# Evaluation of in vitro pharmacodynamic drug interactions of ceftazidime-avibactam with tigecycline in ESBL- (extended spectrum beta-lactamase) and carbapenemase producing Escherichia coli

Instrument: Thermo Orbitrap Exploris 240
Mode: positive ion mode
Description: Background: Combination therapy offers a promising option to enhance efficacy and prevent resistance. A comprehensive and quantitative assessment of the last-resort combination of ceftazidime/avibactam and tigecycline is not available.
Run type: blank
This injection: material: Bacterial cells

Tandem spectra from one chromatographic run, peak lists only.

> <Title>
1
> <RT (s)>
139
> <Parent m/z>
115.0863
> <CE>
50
m/z;rel_int
45.9575;40
66.0761;38
70.0651;100
//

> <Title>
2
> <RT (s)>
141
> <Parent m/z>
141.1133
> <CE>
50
m/z;rel_int
46.1860;100
66.6075;84
72.0804;96
//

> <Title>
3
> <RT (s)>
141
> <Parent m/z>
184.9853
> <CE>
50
m/z;rel_int
58.6184;73
62.1645;75
62.7994;76
65.0887;70
125.2608;72
125.2718;100
145.4057;72
164.4468;66
//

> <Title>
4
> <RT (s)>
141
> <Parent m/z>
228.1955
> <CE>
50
m/z;rel_int
68.8213;98
81.8283;95
102.4234;88
106.1108;88
131.5350;89
134.9874;100
//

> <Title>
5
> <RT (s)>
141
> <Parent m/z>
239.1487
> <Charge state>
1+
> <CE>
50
m/z;rel_int
68.9589;84
70.9077;96
70.9930;100
116.8557;98
//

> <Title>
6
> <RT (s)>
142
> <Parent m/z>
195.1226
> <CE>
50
m/z;rel_int
44.9486;74
70.0649;100
78.8858;71
128.0468;83
//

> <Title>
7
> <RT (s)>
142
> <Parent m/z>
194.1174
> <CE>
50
m/z;rel_int
77.7172;58
120.6647;58
126.2411;52
135.0443;100
135.8582;55
168.8726;59
//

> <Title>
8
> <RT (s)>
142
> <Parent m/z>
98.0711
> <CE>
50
m/z;rel_int
41.8535;28
52.2602;24
58.5972;26
98.0714;100
//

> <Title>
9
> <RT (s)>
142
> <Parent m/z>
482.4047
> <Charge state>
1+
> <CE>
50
m/z;rel_int
61.0393;40
67.2495;40
124.3386;39
228.4199;100
330.5678;41
//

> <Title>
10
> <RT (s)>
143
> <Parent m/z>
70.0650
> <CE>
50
m/z;rel_int
64.4723;2
70.0650;100
//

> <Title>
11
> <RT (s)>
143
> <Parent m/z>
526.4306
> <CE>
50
m/z;rel_int
66.0789;86
95.0785;100
162.1180;80
286.0863;87
444.8726;92
//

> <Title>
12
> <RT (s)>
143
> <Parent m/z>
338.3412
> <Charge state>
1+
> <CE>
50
m/z;rel_int
51.2096;52
95.2893;63
201.7232;60
228.4229;100
//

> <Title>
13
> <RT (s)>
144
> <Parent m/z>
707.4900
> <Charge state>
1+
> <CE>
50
m/z;rel_int
79.4074;51
228.4184;100
290.6984;51
//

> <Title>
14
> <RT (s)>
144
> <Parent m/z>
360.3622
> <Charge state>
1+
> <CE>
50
m/z;rel_int
81.7774;59
96.2544;46
182.4388;47
228.4236;100
309.9654;58
//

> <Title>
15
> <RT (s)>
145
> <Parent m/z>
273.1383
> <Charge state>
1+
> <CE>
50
m/z;rel_int
57.9990;40
68.9089;48
100.0427;44
107.9381;39
152.9720;41
180.0805;100
273.1393;49
//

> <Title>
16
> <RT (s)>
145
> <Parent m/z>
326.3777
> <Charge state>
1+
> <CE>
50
m/z;rel_int
50.4336;17
51.8030;15
64.5489;15
66.6210;14
119.4566;13
119.7064;17
120.5898;13
134.5443;13
144.5276;14
228.4177;100
259.5725;15
292.6673;14
//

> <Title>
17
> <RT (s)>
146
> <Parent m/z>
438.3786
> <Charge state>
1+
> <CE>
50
m/z;rel_int
214.9826;87
282.9343;100
303.3729;100
418.6944;99
//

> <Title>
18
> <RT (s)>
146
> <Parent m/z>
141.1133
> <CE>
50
m/z;rel_int
56.2067;65
56.8465;99
62.6406;80
67.1662;66
72.0810;94
102.5566;78
111.1787;76
138.8108;70
141.1134;100
//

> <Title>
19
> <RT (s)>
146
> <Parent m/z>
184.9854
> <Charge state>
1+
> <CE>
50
m/z;rel_int
41.9074;91
48.3092;88
113.3694;100
129.6878;94
132.3942;95
//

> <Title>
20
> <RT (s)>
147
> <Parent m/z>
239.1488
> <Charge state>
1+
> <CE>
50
m/z;rel_int
99.2223;69
228.4058;100
//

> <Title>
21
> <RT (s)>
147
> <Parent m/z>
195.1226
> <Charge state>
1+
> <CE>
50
m/z;rel_int
70.0649;80
120.4102;84
153.4171;95
159.2680;79
163.1795;100
//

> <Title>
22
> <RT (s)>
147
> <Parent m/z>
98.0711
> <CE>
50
m/z;rel_int
44.0063;35
44.0339;37
71.8831;42
98.0714;100
//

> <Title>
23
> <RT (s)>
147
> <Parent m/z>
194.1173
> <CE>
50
m/z;rel_int
44.8339;82
48.3039;86
56.5436;75
66.3411;84
105.5752;84
121.6826;82
135.0443;100
//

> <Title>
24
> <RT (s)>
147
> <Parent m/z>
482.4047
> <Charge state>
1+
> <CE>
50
m/z;rel_int
68.2647;9
70.6089;9
72.4862;7
112.5244;9
123.8558;8
175.8331;8
228.4169;100
460.3713;9
//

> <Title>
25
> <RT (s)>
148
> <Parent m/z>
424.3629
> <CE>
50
m/z;rel_int
50.8326;6
155.6061;7
228.4065;100
228.4389;33
312.6468;6
//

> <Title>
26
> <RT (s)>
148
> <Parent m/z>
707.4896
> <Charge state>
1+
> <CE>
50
m/z;rel_int
96.9038;15
127.6452;15
167.2747;21
169.7673;15
173.4201;15
228.4099;100
306.5177;17
//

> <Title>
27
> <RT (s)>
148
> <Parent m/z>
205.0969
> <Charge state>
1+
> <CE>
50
m/z;rel_int
50.0306;79
92.8850;100
133.1022;86
//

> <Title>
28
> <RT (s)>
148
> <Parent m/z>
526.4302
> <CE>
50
m/z;rel_int
60.0360;92
64.9101;82
82.8756;97
166.0180;91
319.2105;93
344.9953;100
//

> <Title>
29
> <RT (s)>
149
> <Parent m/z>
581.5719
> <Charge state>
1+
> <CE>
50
m/z;rel_int
218.9960;53
221.0621;60
228.4020;56
228.4267;100
//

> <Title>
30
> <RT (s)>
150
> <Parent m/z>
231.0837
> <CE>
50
m/z;rel_int
63.0859;27
72.0807;96
73.0767;27
86.0964;100
118.0727;28
231.0843;32
//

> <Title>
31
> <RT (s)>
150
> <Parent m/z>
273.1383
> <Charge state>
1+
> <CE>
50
m/z;rel_int
50.9694;46
104.2525;39
167.0752;38
180.0814;47
185.5331;34
228.4123;100
//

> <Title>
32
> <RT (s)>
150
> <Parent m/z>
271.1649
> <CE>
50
m/z;rel_int
57.0768;22
70.0652;29
73.8565;20
78.7991;21
80.2025;24
92.6468;22
100.6085;23
109.2067;24
109.2435;21
157.1367;22
221.7369;24
228.4192;100
//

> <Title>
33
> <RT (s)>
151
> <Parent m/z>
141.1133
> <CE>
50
m/z;rel_int
41.3057;48
51.0683;60
53.0341;54
91.2161;56
141.1138;100
//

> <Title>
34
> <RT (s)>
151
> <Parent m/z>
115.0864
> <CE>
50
m/z;rel_int
70.0651;100
//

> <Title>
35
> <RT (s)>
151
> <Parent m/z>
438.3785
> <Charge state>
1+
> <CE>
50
m/z;rel_int
68.0849;92
100.8977;81
124.9569;92
132.0944;78
173.0446;100
303.3399;100
//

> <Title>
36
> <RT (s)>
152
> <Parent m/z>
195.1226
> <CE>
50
m/z;rel_int
48.9286;92
50.4007;98
104.4836;90
141.6502;100
//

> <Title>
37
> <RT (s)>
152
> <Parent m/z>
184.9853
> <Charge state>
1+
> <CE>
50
m/z;rel_int
60.1761;86
60.7545;82
67.9898;100
88.8448;88
121.7024;92
//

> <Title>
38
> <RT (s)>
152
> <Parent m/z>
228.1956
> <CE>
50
m/z;rel_int
54.3558;91
54.6655;100
127.0222;96
150.7731;97
//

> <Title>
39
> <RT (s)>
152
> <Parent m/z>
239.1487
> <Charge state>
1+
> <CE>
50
m/z;rel_int
52.3146;68
60.8371;80
69.7870;81
93.4070;78
100.8566;82
162.2230;78
228.4053;88
228.4286;100
//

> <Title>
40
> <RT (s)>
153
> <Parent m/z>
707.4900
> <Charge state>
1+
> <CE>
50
m/z;rel_int
75.0291;14
139.3763;16
173.4223;14
228.3940;33
228.4247;100
354.9204;14
//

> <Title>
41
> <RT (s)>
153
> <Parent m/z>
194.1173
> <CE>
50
m/z;rel_int
44.9146;49
45.1341;51
46.8283;49
48.6412;57
52.1849;51
113.3440;57
135.0433;100
//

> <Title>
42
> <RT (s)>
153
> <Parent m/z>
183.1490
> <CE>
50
m/z;rel_int
71.0982;83
95.1314;100
//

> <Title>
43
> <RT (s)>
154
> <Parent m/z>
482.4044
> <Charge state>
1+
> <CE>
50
m/z;rel_int
54.7495;6
79.6440;6
220.0535;6
228.4174;100
//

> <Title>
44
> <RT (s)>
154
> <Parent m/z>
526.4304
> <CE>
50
m/z;rel_int
172.2396;22
228.4113;100
250.7178;17
//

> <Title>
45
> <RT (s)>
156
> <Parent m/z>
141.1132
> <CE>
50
m/z;rel_int
48.6866;56
51.5180;63
52.6968;51
58.5443;57
64.1829;58
64.3401;54
66.2622;54
69.0421;60
69.1600;62
111.4813;55
141.1134;100
//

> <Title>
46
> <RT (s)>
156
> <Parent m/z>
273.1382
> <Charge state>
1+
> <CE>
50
m/z;rel_int
100.9404;53
167.0731;59
175.8302;73
180.0813;100
//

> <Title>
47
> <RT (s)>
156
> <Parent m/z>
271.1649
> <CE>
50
m/z;rel_int
52.7138;24
56.8510;19
132.9003;20
156.7658;24
228.4180;100
//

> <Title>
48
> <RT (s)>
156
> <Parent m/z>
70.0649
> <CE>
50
m/z;rel_int
65.0636;2
70.0650;100
//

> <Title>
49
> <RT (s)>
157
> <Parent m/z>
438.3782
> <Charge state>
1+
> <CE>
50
m/z;rel_int
52.0435;100
62.9759;88
73.9510;96
157.0380;83
176.9255;93
//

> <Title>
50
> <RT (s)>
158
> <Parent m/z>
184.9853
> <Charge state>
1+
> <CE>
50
m/z;rel_int
50.5394;82
59.7274;94
70.5271;100
130.7898;98
175.2491;85
//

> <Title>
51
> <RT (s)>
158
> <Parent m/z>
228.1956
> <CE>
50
m/z;rel_int
61.9877;87
63.9838;100
71.0875;76
191.8311;93
//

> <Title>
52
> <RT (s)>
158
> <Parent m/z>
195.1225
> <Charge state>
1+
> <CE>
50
m/z;rel_int
56.5333;93
78.5590;92
79.4922;82
98.1504;98
104.8906;100
126.6424;92
144.5463;89
//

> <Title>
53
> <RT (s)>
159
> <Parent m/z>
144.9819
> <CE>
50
m/z;rel_int
46.3197;92
51.4277;92
57.4856;93
79.6884;85
107.2171;100
//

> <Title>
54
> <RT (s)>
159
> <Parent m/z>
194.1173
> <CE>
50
m/z;rel_int
53.6197;95
57.2649;88
69.6103;93
70.9804;100
130.6180;82
172.9992;95
//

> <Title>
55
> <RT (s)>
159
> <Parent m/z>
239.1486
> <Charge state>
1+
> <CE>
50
m/z;rel_int
67.8480;59
71.1920;59
108.0006;69
127.2999;69
228.4257;100
//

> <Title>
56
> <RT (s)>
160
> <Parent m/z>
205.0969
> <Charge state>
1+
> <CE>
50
m/z;rel_int
56.6233;83
56.7400;98
66.8106;96
129.4025;100
//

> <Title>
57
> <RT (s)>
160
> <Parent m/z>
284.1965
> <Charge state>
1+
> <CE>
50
m/z;rel_int
121.8518;98
214.9415;98
278.8793;100
//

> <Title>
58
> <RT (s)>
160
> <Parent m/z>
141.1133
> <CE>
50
m/z;rel_int
47.6977;90
48.0547;84
50.5117;100
72.9845;92
//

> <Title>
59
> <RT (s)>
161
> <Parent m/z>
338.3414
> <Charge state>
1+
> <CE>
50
m/z;rel_int
50.8483;71
52.3325;77
59.0136;75
78.1357;72
96.1951;68
169.5685;65
228.4059;100
230.2362;64
//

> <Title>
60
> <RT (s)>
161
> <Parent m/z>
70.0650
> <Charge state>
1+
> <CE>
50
m/z;rel_int
70.0650;100
//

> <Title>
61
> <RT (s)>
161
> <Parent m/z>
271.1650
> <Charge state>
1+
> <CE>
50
m/z;rel_int
58.7858;43
63.5793;51
68.7817;46
144.0036;44
228.4209;100
229.6309;47
//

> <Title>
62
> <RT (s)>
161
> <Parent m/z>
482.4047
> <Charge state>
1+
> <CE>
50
m/z;rel_int
66.8906;97
108.0818;100
202.8257;89
336.0597;86
//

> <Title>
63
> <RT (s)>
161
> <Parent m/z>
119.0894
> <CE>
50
m/z;rel_int
60.8273;93
72.5843;99
86.3573;95
94.2835;100
//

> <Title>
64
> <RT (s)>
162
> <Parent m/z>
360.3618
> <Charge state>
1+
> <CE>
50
m/z;rel_int
55.3943;8
57.4653;8
58.0651;9
109.9182;7
228.4172;100
305.5421;7
//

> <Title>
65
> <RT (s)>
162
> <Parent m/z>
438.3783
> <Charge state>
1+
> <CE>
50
m/z;rel_int
55.1703;41
76.4341;30
118.0409;38
192.8628;31
228.4118;100
420.0557;38
//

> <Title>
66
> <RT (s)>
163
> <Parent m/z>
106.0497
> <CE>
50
m/z;rel_int
60.0444;100
//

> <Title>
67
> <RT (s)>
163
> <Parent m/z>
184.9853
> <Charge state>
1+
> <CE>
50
m/z;rel_int
46.1911;100
83.5908;91
91.9053;87
118.7887;89
//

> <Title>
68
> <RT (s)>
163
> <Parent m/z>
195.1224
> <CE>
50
m/z;rel_int
53.2031;99
59.7868;91
69.6514;100
86.1017;80
88.6312;80
95.7898;84
98.0597;85
104.3438;89
118.5535;91
//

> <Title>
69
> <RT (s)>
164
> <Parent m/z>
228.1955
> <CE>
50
m/z;rel_int
55.9753;90
66.5339;91
70.5384;100
141.4554;92
195.4560;94
202.3940;91
//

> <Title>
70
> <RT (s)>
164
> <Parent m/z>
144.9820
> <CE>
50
m/z;rel_int
67.8515;43
70.6835;45
121.9662;100
129.0731;49
//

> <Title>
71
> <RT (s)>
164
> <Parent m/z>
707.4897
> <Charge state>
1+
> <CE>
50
m/z;rel_int
174.0796;83
201.9002;90
234.0213;91
316.3691;100
429.9203;77
//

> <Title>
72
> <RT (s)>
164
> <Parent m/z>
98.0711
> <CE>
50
m/z;rel_int
42.8995;30
49.4949;28
56.0136;34
98.0711;100
//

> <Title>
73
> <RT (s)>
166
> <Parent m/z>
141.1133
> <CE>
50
m/z;rel_int
41.0569;66
52.0766;71
114.9067;70
141.1120;100
//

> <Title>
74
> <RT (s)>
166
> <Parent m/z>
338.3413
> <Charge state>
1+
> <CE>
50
m/z;rel_int
53.2523;24
134.8919;25
173.9247;24
228.3988;60
228.4300;100
//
